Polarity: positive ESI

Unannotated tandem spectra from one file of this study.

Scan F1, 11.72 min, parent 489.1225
strong (>30%): 203.053 383.116
medium (5-30%): 80.948 230.933 323.047 339.149
weak (<5%): 82.103 164.923 209.003 265.056 305.037 324.961 368.171 383.154

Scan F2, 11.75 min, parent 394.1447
strong (>30%): 138.938 139.942
medium (5-30%): 136.940 137.944 140.937 141.940
weak (<5%): 83.948 119.958 219.036 230.078 272.990 316.336

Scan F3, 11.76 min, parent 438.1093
strong (>30%): 203.052 365.105
medium (5-30%): 185.042
weak (<5%): 244.079

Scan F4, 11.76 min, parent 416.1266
strong (>30%): 104.992
medium (5-30%): 105.995 106.996 186.995 188.999
weak (<5%): 154.021 177.024 187.999 217.017 271.027 271.063

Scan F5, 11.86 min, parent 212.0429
strong (>30%): 154.955 200.987
medium (5-30%): 94.929

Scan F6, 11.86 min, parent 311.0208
strong (>30%): 193.999 289.047
medium (5-30%): 217.015
weak (<5%): 87.977 175.987

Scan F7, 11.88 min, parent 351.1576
strong (>30%): 307.051
medium (5-30%): 178.009 217.056 261.045 279.056
weak (<5%): 114.949 153.809 186.155 233.051 249.046 329.000

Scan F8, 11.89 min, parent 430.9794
strong (>30%): 359.031
weak (<5%): 299.010 301.025 313.025 315.040 331.036 341.020 359.240

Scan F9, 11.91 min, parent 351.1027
strong (>30%): 249.061

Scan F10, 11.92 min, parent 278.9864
strong (>30%): 160.076 175.087 188.071
medium (5-30%): 158.060 187.087 221.092 251.102
weak (<5%): 130.065 170.060 191.010 204.066 205.097 216.066 233.092

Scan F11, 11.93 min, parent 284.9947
strong (>30%): 262.092

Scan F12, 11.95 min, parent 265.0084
strong (>30%): 151.983 241.079 241.154
medium (5-30%): 120.011 122.027 123.053 195.026 224.053 241.031
weak (<5%): 151.048 153.999 169.058 177.999

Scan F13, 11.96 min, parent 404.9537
strong (>30%): 349.110
medium (5-30%): 203.053

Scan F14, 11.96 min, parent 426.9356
strong (>30%): 356.014
medium (5-30%): 248.095 294.989 295.993 310.009
weak (<5%): 144.085 266.019 294.014 309.005 312.024 315.041 315.067 328.019 338.003

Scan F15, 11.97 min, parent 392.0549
strong (>30%): 337.062
medium (5-30%): 204.024 247.066 279.056
weak (<5%): 132.003 138.053 175.046 178.009 203.077 217.056 221.087 233.051 293.072

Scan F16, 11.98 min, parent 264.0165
strong (>30%): 120.011 151.983 241.031
medium (5-30%): 122.027 153.999 195.025
weak (<5%): 137.038 156.077 177.999 224.004

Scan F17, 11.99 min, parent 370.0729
strong (>30%): 191.077 320.119
medium (5-30%): 174.014 284.098 303.092
weak (<5%): 75.088 138.865 174.106 192.024 255.119 275.098 302.108 338.651

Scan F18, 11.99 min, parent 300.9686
strong (>30%): 200.040

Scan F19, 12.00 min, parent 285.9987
strong (>30%): 130.050
medium (5-30%): 235.092
weak (<5%): 102.055 130.086 160.060 172.097 189.087 217.081 262.944 263.087 263.160

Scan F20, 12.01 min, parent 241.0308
strong (>30%): 180.113 226.045 226.118
medium (5-30%): 165.102
weak (<5%): 182.129

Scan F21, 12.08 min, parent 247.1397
strong (>30%): 230.158
medium (5-30%): 230.077 230.122 230.141
weak (<5%): 132.065 133.069 230.006

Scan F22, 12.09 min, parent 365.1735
strong (>30%): 282.279 300.289 318.300
medium (5-30%): 270.279
weak (<5%): 81.070 83.086 90.055 95.085 97.101 109.101 252.268 264.268 265.252 317.949

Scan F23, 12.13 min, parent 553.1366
strong (>30%): 169.986
weak (<5%): 295.000

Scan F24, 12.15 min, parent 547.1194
strong (>30%): 220.067
medium (5-30%): 159.051 177.061 203.040
weak (<5%): 87.977

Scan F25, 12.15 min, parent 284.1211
strong (>30%): 114.066
weak (<5%): 243.076

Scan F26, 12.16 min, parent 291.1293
strong (>30%): 137.024 138.027 183.061 210.052 211.056 270.069 270.129
medium (5-30%): 182.058 270.170

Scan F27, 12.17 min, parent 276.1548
strong (>30%): 189.074 190.077
medium (5-30%): 130.050 131.053 249.117 249.150
weak (<5%): 142.002 147.063 185.209 209.872

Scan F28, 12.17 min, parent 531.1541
strong (>30%): 188.070
medium (5-30%): 146.060
weak (<5%): 134.979 176.126 201.923 207.830 207.971 228.131 249.059

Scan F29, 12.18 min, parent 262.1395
strong (>30%): 146.060
medium (5-30%): 237.086
weak (<5%): 219.076

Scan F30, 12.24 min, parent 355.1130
strong (>30%): 269.044 287.055 305.065
medium (5-30%): 199.076 217.086 225.055 243.065 261.076 310.071
weak (<5%): 200.023 251.034 266.081 292.060 328.082

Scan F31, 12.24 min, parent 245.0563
strong (>30%): 114.066 115.069
medium (5-30%): 115.063
weak (<5%): 228.232 228.268

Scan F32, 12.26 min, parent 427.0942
strong (>30%): 356.014
medium (5-30%): 248.095 294.989 295.993 310.009
weak (<5%): 144.085 266.019 294.014 309.005 312.024 315.041 315.067 328.019 338.003

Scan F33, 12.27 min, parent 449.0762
strong (>30%): 369.000
medium (5-30%): 325.010 369.383
weak (<5%): 297.015 307.000 324.326 343.021 369.212 387.010

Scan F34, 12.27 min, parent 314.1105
strong (>30%): 290.159
medium (5-30%): 85.028 111.044 129.054 147.065 213.075 231.086
weak (<5%): 101.060 144.102

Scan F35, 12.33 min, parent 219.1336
strong (>30%): 144.067 189.099
medium (5-30%): 144.080 165.114 171.075 189.086 207.109 207.124
weak (<5%): 172.216 200.954

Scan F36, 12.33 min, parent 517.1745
strong (>30%): 136.062 250.093
medium (5-30%): 97.028 102.055 298.096
weak (<5%): 86.993 138.944 163.042 221.101 224.103 264.090 292.144 380.838 398.836

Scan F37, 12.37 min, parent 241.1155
strong (>30%): 226.045
weak (<5%): 180.113 226.118

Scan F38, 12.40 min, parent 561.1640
strong (>30%): 177.024
medium (5-30%): 217.017 259.027 281.009
weak (<5%): 199.006 341.029

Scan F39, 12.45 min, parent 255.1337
strong (>30%): 136.940

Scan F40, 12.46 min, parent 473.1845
strong (>30%): 128.954
weak (<5%): 139.975 153.863 160.993 164.907 243.763 244.800 253.017 255.094 310.808 386.281

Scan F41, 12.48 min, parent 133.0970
strong (>30%): 84.081 130.086

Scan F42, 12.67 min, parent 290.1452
strong (>30%): 223.132 225.112 249.111 267.122
medium (5-30%): 205.122 207.101
weak (<5%): 110.043 165.054 193.909

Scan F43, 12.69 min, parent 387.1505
strong (>30%): 163.016 295.058
weak (<5%): 336.193

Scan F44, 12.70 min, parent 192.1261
strong (>30%): 184.073
medium (5-30%): 86.096 125.000

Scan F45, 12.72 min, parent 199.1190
strong (>30%): 188.128
medium (5-30%): 84.081 114.091 188.103
weak (<5%): 85.065 100.076 144.113

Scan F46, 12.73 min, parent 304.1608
strong (>30%): 120.966
medium (5-30%): 104.992 202.969
weak (<5%): 186.995

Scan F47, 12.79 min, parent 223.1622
strong (>30%): 210.050
weak (<5%): 139.123 167.154 168.077

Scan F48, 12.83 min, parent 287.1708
strong (>30%): 165.967
weak (<5%): 136.940

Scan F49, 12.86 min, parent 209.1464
strong (>30%): 116.972 131.995 157.975 175.985
medium (5-30%): 134.959 139.988 152.969 199.001
weak (<5%): 75.945 98.961 113.985 155.011 170.980 193.996

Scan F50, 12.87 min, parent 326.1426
strong (>30%): 169.986
medium (5-30%): 120.081 166.086
weak (<5%): 278.103 295.167

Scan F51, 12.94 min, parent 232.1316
strong (>30%): 217.056
medium (5-30%): 189.087
weak (<5%): 102.055 143.081 217.105 217.155

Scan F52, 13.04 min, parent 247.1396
strong (>30%): 230.030 230.140 230.158
weak (<5%): 93.089 234.161

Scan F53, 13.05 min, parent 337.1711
strong (>30%): 255.112 283.107
medium (5-30%): 241.097 301.118
weak (<5%): 227.118 240.089 257.128 273.123

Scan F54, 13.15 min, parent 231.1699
strong (>30%): 134.019 157.026 215.964
medium (5-30%): 81.066 86.883 95.114 110.963 134.088 216.099 216.123

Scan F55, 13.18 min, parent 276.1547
strong (>30%): 160.967 250.050
weak (<5%): 128.047

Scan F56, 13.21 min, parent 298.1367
strong (>30%): 130.086 243.134 261.144 279.093 279.154
medium (5-30%): 84.081 128.071 180.102 180.904 213.123 225.123 278.903 279.056
weak (<5%): 147.112

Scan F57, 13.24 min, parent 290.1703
strong (>30%): 104.992
medium (5-30%): 186.995

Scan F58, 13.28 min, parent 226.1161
strong (>30%): 211.069
medium (5-30%): 194.042
weak (<5%): 123.053 151.048 152.032 165.102 169.058 211.107

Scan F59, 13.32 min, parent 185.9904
strong (>30%): 176.875

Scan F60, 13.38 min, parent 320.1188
strong (>30%): 160.061
medium (5-30%): 132.066 293.098
weak (<5%): 88.039 114.055 247.092
